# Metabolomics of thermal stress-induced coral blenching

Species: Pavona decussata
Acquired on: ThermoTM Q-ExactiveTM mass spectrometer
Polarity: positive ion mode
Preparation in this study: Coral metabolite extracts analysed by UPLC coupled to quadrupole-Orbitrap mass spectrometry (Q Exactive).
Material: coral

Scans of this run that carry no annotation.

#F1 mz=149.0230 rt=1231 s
strong (>30%): 84.9601 149.0233
medium (5-30%): 102.9705 120.9809 121.0286
weak (<5%): 56.9654 105.9633 111.0234

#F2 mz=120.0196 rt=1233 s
strong (>30%): 88.9530 91.0546 105.0036 106.0044
medium (5-30%): 68.9826 84.9602 86.9930 87.9938 88.9905 92.0579 106.9635 107.0011 120.0201
weak (<5%): 60.9582 72.9376 77.0087 86.9561 87.9564 89.9497 91.0245 93.0698 102.9706

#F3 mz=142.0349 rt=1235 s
strong (>30%): 72.9376 90.9480 113.9638 128.0193 131.9742
medium (5-30%): 56.9429 84.9601 86.9930 100.0246 102.9705 105.0035 108.9584 113.0191 118.0350 119.0191 123.0140 127.0346
weak (<5%): 55.9350 68.9826 120.9808 129.0204 136.9532

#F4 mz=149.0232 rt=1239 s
strong (>30%): 84.9600
medium (5-30%): 102.9705 120.9809 149.0233
weak (<5%): 56.9654 105.9633 111.0234 121.0285 138.9913

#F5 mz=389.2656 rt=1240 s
strong (>30%): 389.2665
medium (5-30%): 357.2034
weak (<5%): 89.0601 358.2076 371.2567 375.1974

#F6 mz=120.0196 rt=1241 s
strong (>30%): 91.0546 105.0035 106.0041
medium (5-30%): 66.0492 68.9825 84.9600 86.9562 86.9929 87.9939 88.9529 92.0578 102.9705 106.9632 107.0009 120.0200
weak (<5%): 55.9347 60.9581 66.0531 88.9905 93.0701 109.0342 111.0232

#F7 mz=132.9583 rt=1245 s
strong (>30%): 105.0035 119.0190 123.0139
medium (5-30%): 68.9826 86.9930 90.9480 91.0243
weak (<5%): 72.9376 77.0087 101.0085 104.9636 106.0041 108.9583 109.0348 122.9739 128.0193

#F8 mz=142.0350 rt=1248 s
strong (>30%): 72.9376 90.9480 113.9638 128.0193 131.9742
medium (5-30%): 56.9428 84.9600 86.9930 100.0246 102.9704 105.0035 108.9584 113.0190 118.0350 123.0138
weak (<5%): 55.9350 82.0142 110.0089 119.0189 120.9808 127.0347 136.9534

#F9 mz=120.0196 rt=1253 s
strong (>30%): 91.0545 105.0034
medium (5-30%): 60.9582 68.9826 84.9600 86.9931 87.9937 88.9529 106.0041 106.9631 107.0012 120.0198
weak (<5%): 86.9559 86.9644 88.9906 92.0578 102.9703 109.0343 111.0233

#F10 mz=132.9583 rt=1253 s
strong (>30%): 105.0034 119.0190 123.0138
medium (5-30%): 68.9826 86.9930 90.9480 91.0243
weak (<5%): 72.9375 77.0088 101.0085 104.9636 106.0041 108.9584 109.0348 120.0197 122.9739 128.0193

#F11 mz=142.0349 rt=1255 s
strong (>30%): 72.9376 90.9480 113.9638 128.0192 131.9742
medium (5-30%): 56.9428 84.9600 100.0246 102.9704 105.0034 108.9583 113.0191 118.0350 123.0139
weak (<5%): 55.9351 86.9930 95.0858 119.0191 120.9807 127.0346 129.0202 136.9531

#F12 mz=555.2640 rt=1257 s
strong (>30%): 273.1692 291.1804 309.1908 333.1907 509.2596
medium (5-30%): 143.0194 161.0295 183.0500 201.0614 217.0563 259.0662 274.1737 292.1819 310.1937 347.2062 351.2020 369.1918 419.2280 435.2240 453.2315 510.2623
weak (<5%): 277.0750

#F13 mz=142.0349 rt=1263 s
strong (>30%): 72.9376 90.9481 113.9639 128.0193 131.9743
medium (5-30%): 56.9429 84.9601 100.0247 102.9704 105.0036 108.9587 113.0192 118.0351 119.0190 123.0140 127.0347
weak (<5%): 55.9350 86.9928 95.0858 110.0089 120.9809 136.9532

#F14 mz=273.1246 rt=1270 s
strong (>30%): 57.0705 62.0606 71.0858 97.0653 121.1011 139.1119 158.1327 194.0964 203.1283 217.1441 254.1420
medium (5-30%): 81.0702 120.9366 129.9984 218.8879

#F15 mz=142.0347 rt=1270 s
strong (>30%): 72.9375 90.9480 113.9638 128.0193 131.9742
medium (5-30%): 56.9428 84.9601 86.9930 100.0245 102.9705 105.0035 108.9585 113.0191 118.0350 119.0190 123.0140 127.0347
weak (<5%): 55.9351 110.0089 120.9809 129.0202 136.9526

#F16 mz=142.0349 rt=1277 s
strong (>30%): 72.9376 90.9480 113.9639 128.0193 131.9742
medium (5-30%): 56.9428 84.9601 86.9930 100.0246 102.9705 105.0035 108.9584 113.0191 118.0352 119.0192 123.0138
weak (<5%): 55.9351 110.0087 120.9808 127.0345 129.0206 136.9531

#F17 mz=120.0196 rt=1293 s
strong (>30%): 88.9529 91.0545 105.0035
medium (5-30%): 68.9826 84.9602 86.9644 86.9930 87.9938 106.0041 106.9634 107.0011 120.0198
weak (<5%): 55.9351 56.9653 60.9582 77.0086 86.9557 87.9563 88.9903 92.0580 102.9705 109.0345

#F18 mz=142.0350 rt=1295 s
strong (>30%): 72.9376 90.9481 113.9639 128.0193 131.9743
medium (5-30%): 56.9429 84.9601 86.9930 100.0247 102.9707 105.0036 108.9585 113.0193 118.0352 119.0192 123.0141 127.0347
weak (<5%): 55.9352 82.0140 120.9808 129.0204 136.9530

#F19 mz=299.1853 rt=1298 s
strong (>30%): 169.0345 185.0295 235.1178
medium (5-30%): 153.0397 167.0189 236.1192 251.1127 299.1852
weak (<5%): 151.0238 170.0341 186.0296 217.1071 233.1023 252.1148

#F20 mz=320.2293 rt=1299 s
strong (>30%): 303.1806
medium (5-30%): 221.1026 237.0972 285.1698 304.1826
weak (<5%): 79.0547 81.0704 93.0702 109.0651 123.0806 137.0597 171.0139 191.1429 238.0985

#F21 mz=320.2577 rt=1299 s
strong (>30%): 303.1806
medium (5-30%): 81.0703 171.0140 191.1430 221.1024 237.0973 285.1696 304.1827
weak (<5%): 67.0548 79.0547 91.0546 93.0702 95.0858 105.0702 109.0650 121.0157 125.0960 137.0598 149.1324 238.0979

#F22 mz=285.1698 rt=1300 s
strong (>30%): 171.0139 237.0972
medium (5-30%): 153.0033 155.0191 172.0137 221.1024 238.0983 267.2108
weak (<5%): 71.0860 129.0704 131.0854 183.1169 197.1322 201.1633 219.0867 222.1036 285.1737

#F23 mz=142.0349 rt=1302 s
strong (>30%): 72.9376 90.9480 113.9638 128.0193 131.9742
medium (5-30%): 56.9428 84.9600 86.9930 100.0246 102.9704 105.0034 108.9585 113.0191 118.0350 119.0191 123.0138 127.0347
weak (<5%): 55.9350 110.0088 120.9807 129.0197 137.0298

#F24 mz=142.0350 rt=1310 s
strong (>30%): 72.9376 90.9481 113.9639 128.0194 131.9743
medium (5-30%): 56.9429 84.9602 86.9931 100.0247 102.9706 105.0036 108.9587 113.0191 118.0352 119.0191 123.0140 127.0348
weak (<5%): 82.0142 110.0091 129.0206 136.9531 137.0298

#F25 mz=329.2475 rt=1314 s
strong (>30%): 81.0703 121.1013 135.1169 219.2107 237.2211 329.2462
medium (5-30%): 67.0547 69.0704 83.0859 93.0703 95.0858 97.1014 107.0857 109.1014 117.0701 123.1167 131.0855 145.1013 149.1324 159.1166 173.1323 311.2615

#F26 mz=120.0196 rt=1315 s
strong (>30%): 91.0546 105.0035 106.0042
medium (5-30%): 60.9583 68.9826 84.9599 86.9931 87.9940 88.9529 88.9906 91.0242 92.0576 106.9632 107.0013 120.0200
weak (<5%): 56.9654 69.9834 86.9562 86.9643 90.9473 97.0073 109.0350

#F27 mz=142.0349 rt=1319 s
strong (>30%): 72.9376 90.9480 100.0246 113.9639 128.0193 131.9742
medium (5-30%): 56.9429 64.9574 84.9601 86.9931 102.9706 105.0036 108.9585 113.0192 118.0350 119.0191 120.9807 123.0139 127.0346
weak (<5%): 55.9350 129.0203 137.0294

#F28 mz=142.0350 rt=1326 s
strong (>30%): 72.9376 90.9481 113.9639 128.0194 131.9743
medium (5-30%): 56.9429 84.9602 86.9931 100.0247 102.9705 105.0035 108.9585 113.0192 118.0351 119.0192 123.0140 127.0347
weak (<5%): 55.9350 82.0143 110.0091 120.9811 129.0208

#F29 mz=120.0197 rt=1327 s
strong (>30%): 91.0546 105.0036
medium (5-30%): 68.9826 84.9602 86.9932 87.9939 88.9530 92.0579 102.9705 106.0043 106.9634 107.0013 120.0203
weak (<5%): 60.9583 69.9835 79.0546 86.9560 86.9642 87.9559 91.0242 97.0080 109.0347

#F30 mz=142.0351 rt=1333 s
strong (>30%): 72.9376 90.9480 100.0246 113.9638 128.0193 131.9742
medium (5-30%): 56.9428 84.9601 86.9930 102.9705 105.0035 108.9585 113.0190 118.0350 119.0189 123.0138 127.0346
weak (<5%): 55.9350 110.0087 120.9807 129.0203 137.0295
